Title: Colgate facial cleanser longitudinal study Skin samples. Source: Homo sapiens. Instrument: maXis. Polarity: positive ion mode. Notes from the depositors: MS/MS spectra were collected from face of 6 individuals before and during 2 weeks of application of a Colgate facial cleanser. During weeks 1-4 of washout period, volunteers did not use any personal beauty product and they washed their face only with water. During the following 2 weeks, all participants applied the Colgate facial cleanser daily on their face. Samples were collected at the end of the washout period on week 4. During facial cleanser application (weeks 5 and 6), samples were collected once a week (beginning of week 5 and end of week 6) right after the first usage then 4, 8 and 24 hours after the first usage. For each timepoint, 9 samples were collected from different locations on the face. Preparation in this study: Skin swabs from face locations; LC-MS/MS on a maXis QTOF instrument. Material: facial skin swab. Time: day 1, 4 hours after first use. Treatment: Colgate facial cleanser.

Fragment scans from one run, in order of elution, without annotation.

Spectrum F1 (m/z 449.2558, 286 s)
91.058 (51), 124.087 (50), 139.107 (46), 140.049 (61), 161.094 (47)
161.131 (58), 164.082 (60), 201.161 (94), 221.138 (49), 261.183 (52)
270.245 (54), 349.205 (53), 415.238 (58), 431.259 (100), 431.325 (49)
434.258 (55), 447.240 (91), 447.288 (73)

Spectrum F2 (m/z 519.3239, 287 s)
151.074 (9), 167.067 (9), 168.111 (8), 169.115 (9), 184.080 (8)
231.176 (9), 245.142 (9), 261.029 (8), 333.260 (8), 360.297 (16)
401.223 (8), 404.229 (9), 501.323 (9), 503.322 (9), 516.296 (9)
517.261 (20), 517.315 (35), 519.323 (100)

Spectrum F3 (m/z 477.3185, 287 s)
107.091 (68), 121.104 (41), 123.074 (45), 165.092 (51), 169.086 (42)
171.082 (40), 223.141 (42), 233.083 (67), 273.973 (45), 295.150 (40)
316.296 (40), 318.219 (40), 329.170 (40), 441.306 (41), 443.334 (44)
475.267 (80), 475.315 (45), 477.320 (100)

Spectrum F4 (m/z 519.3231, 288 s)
85.025 (7), 165.124 (8), 215.138 (6), 227.078 (7), 261.150 (6)
279.121 (7), 279.202 (7), 280.121 (8), 309.143 (7), 362.220 (6)
363.203 (6), 473.272 (6), 498.489 (8), 503.339 (6), 517.193 (8)
517.259 (12), 517.319 (22), 519.321 (100)

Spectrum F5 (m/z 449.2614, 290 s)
121.038 (8), 125.093 (9), 163.071 (6), 167.105 (7), 168.150 (5)
175.068 (6), 175.118 (6), 175.145 (7), 182.118 (5), 223.153 (7)
243.055 (5), 385.226 (6), 389.140 (6), 431.241 (13), 432.249 (13)
434.287 (5), 447.234 (12), 449.257 (100)

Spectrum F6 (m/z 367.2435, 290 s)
101.061 (8), 109.064 (6), 121.099 (7), 137.092 (6), 149.053 (7)
173.117 (6), 175.144 (6), 177.089 (6), 179.129 (6), 233.141 (7)
234.155 (6), 252.138 (5), 255.201 (6), 287.195 (8), 305.166 (7)
365.135 (13), 365.225 (18), 367.244 (100)

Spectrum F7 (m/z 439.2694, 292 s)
97.063 (85), 99.080 (45), 111.084 (100), 126.093 (46), 147.081 (68)
149.100 (46), 163.111 (43), 171.138 (60), 173.110 (75), 196.103 (44)
239.119 (48), 241.166 (46), 377.298 (56), 387.242 (52), 393.184 (44)
404.304 (44), 421.222 (46), 437.248 (92)

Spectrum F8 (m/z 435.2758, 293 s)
106.071 (17), 167.065 (20), 175.153 (17), 178.136 (16), 197.104 (17)
249.160 (17), 251.131 (16), 309.163 (17), 335.142 (19), 360.085 (17)
403.103 (97), 404.100 (55), 417.264 (17), 418.132 (26), 418.262 (21)
419.325 (17), 433.155 (100), 433.258 (93)

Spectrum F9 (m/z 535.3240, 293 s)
153.075 (14), 163.110 (10), 223.135 (10), 278.146 (12), 291.165 (13)
302.200 (10), 316.281 (28), 317.192 (16), 317.287 (20), 335.181 (14)
353.174 (11), 393.227 (25), 474.336 (11), 493.314 (11), 519.318 (25)
533.312 (48), 533.378 (30), 535.318 (100)

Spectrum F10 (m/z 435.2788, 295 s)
165.092 (22), 183.094 (16), 223.137 (17), 227.057 (14), 233.150 (14)
264.156 (17), 291.145 (15), 317.176 (22), 343.045 (16), 400.302 (18)
401.208 (16), 403.098 (38), 404.102 (28), 417.271 (20), 418.266 (16)
433.136 (46), 433.190 (20), 433.252 (100)

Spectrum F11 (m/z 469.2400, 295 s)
143.108 (6), 155.106 (5), 171.142 (6), 181.121 (6), 191.107 (7)
195.107 (5), 211.097 (5), 225.108 (6), 259.156 (6), 260.166 (6)
263.078 (6), 267.104 (5), 267.128 (9), 343.132 (7), 395.130 (5)
467.251 (9), 467.289 (11), 469.246 (100)

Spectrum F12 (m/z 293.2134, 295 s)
93.067 (16), 117.074 (24), 123.076 (16), 127.078 (16), 168.081 (15)
171.116 (11), 189.120 (14), 195.078 (11), 195.140 (20), 221.086 (15)
237.116 (24), 243.087 (13), 267.057 (13), 275.146 (16), 275.210 (38)
277.217 (19), 282.162 (21), 293.212 (100)

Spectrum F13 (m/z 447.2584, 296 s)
125.094 (19), 153.084 (21), 171.101 (17), 173.125 (17), 189.116 (17)
205.054 (19), 221.082 (19), 227.131 (83), 245.139 (93), 246.140 (17)
247.151 (16), 259.150 (100), 305.153 (21), 429.253 (53), 430.254 (31)
431.247 (32), 445.225 (23), 445.264 (23)

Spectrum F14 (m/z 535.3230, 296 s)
91.053 (27), 175.082 (26), 175.125 (25), 177.062 (27), 184.074 (52)
205.119 (30), 249.124 (28), 277.136 (36), 297.133 (25), 311.233 (38)
327.150 (26), 333.166 (30), 335.197 (28), 377.279 (28), 501.355 (27)
515.296 (31), 533.222 (30), 533.321 (100)

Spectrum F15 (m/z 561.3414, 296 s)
131.062 (17), 139.116 (19), 143.111 (16), 195.101 (16), 227.120 (20)
227.138 (18), 277.146 (33), 278.096 (17), 321.160 (16), 383.310 (27)
445.282 (17), 463.262 (21), 526.330 (16), 527.352 (16), 555.384 (17)
558.339 (17), 559.324 (56), 561.341 (100)

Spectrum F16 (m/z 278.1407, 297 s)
141.091 (14), 147.116 (26), 204.150 (13), 217.111 (21), 219.059 (11)
220.916 (9), 233.161 (20), 241.098 (12), 261.182 (11), 261.221 (20)
278.144 (100)

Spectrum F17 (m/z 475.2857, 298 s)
162.068 (2), 167.068 (3), 184.076 (4), 189.115 (2), 205.091 (2)
223.090 (4), 227.138 (2), 231.111 (2), 251.102 (2), 272.067 (3)
301.169 (3), 331.263 (2), 345.161 (2), 362.173 (3), 364.196 (3)
458.259 (3), 473.298 (5), 475.286 (100)

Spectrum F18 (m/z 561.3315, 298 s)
83.047 (37), 171.135 (42), 183.103 (47), 215.114 (37), 227.124 (100)
231.126 (38), 269.157 (42), 289.139 (37), 293.207 (55), 355.210 (85)
356.211 (39), 373.224 (64), 384.242 (36), 387.227 (50), 401.224 (41)
525.300 (69), 543.316 (91), 559.318 (87)

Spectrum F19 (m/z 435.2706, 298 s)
113.098 (5), 125.090 (5), 172.146 (5), 192.109 (5), 194.086 (7)
200.111 (8), 217.087 (6), 219.142 (6), 225.105 (5), 227.092 (6)
279.116 (6), 319.193 (8), 370.207 (5), 373.211 (6), 375.200 (6)
415.247 (5), 433.248 (36), 435.275 (100)

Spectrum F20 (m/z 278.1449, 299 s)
108.088 (74), 121.100 (85), 127.110 (93), 129.068 (100), 135.076 (54)
165.169 (55), 173.138 (78), 179.107 (94), 181.088 (51), 185.115 (49)
190.164 (57), 203.148 (61), 204.176 (75), 207.107 (84), 213.124 (57)
233.135 (95), 233.194 (68), 261.230 (99)

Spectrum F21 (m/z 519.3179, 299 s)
101.059 (2), 167.105 (2), 217.046 (1), 267.156 (2), 277.179 (1)
283.156 (2), 295.228 (1), 363.212 (3), 403.243 (3), 404.247 (1)
420.308 (2), 439.307 (2), 445.252 (2), 461.284 (3), 501.318 (2)
503.303 (2), 517.311 (11), 519.315 (100)

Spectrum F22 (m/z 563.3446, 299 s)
125.101 (3), 149.134 (2), 165.086 (2), 191.106 (2), 275.202 (2)
303.146 (2), 327.223 (3), 361.241 (2), 365.131 (2), 419.239 (3)
503.294 (2), 511.331 (2), 525.297 (2), 528.370 (2), 543.333 (3)
544.305 (2), 561.340 (11), 563.341 (100)

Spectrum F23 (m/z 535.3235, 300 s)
113.092 (16), 195.122 (16), 199.111 (18), 207.099 (21), 208.146 (16)
227.124 (14), 248.066 (16), 261.145 (18), 283.234 (16), 323.192 (16)
327.212 (19), 362.202 (14), 435.280 (15), 532.312 (16), 532.369 (15)
533.311 (100), 533.380 (44), 535.323 (99)

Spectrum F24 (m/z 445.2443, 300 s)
109.100 (11), 141.127 (11), 152.109 (11), 191.137 (11), 192.101 (9)
215.101 (10), 243.130 (10), 259.216 (9), 261.106 (13), 279.127 (13)
293.144 (10), 305.143 (9), 320.136 (11), 353.181 (8), 361.209 (13)
391.252 (11), 443.236 (12), 445.242 (100)

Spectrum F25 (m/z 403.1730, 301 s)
97.067 (11), 119.090 (6), 125.096 (10), 146.104 (8), 153.129 (6)
172.074 (10), 215.125 (7), 248.190 (9), 259.130 (6), 269.160 (7)
291.051 (7), 295.123 (8), 299.175 (10), 315.194 (8), 332.309 (7)
348.227 (7), 359.217 (7), 403.170 (100)

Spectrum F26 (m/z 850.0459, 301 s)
91.052 (7), 175.985 (9), 178.061 (7), 233.981 (7), 327.121 (6)
368.181 (8), 406.138 (7), 411.939 (7), 449.259 (7), 469.969 (7)
563.965 (13), 586.968 (6), 604.950 (7), 675.992 (13), 676.959 (10)
807.999 (100), 809.012 (28), 850.050 (22)

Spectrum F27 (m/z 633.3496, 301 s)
171.135 (75), 172.139 (47), 189.111 (54), 209.129 (38), 227.127 (100)
283.158 (48), 293.201 (40), 337.103 (47), 338.084 (40), 415.222 (36)
415.243 (38), 445.244 (65), 615.340 (39), 630.404 (49), 630.444 (44)
631.286 (56), 631.338 (72), 631.371 (52)

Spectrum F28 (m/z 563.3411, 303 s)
99.046 (16), 109.065 (19), 121.102 (19), 123.039 (18), 201.125 (20)
207.101 (18), 227.132 (35), 249.100 (16), 259.153 (17), 273.156 (22)
301.226 (17), 361.201 (18), 401.225 (20), 437.249 (18), 465.288 (16)
487.272 (16), 527.306 (17), 561.342 (100)

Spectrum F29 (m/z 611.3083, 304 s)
132.104 (8), 149.095 (6), 169.048 (7), 179.060 (7), 197.088 (6)
208.139 (7), 227.062 (7), 227.128 (11), 245.202 (7), 253.142 (7)
303.085 (6), 368.192 (6), 423.202 (34), 467.320 (6), 608.369 (8)
609.323 (16), 609.356 (18), 611.308 (100)

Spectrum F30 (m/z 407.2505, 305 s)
121.038 (25), 137.090 (8), 139.045 (6), 139.107 (6), 192.111 (7)
221.032 (7), 221.077 (7), 233.116 (6), 251.198 (12), 281.105 (10)
294.150 (6), 389.240 (8), 390.242 (6), 391.220 (9), 391.255 (10)
405.218 (10), 405.260 (9), 407.251 (100)
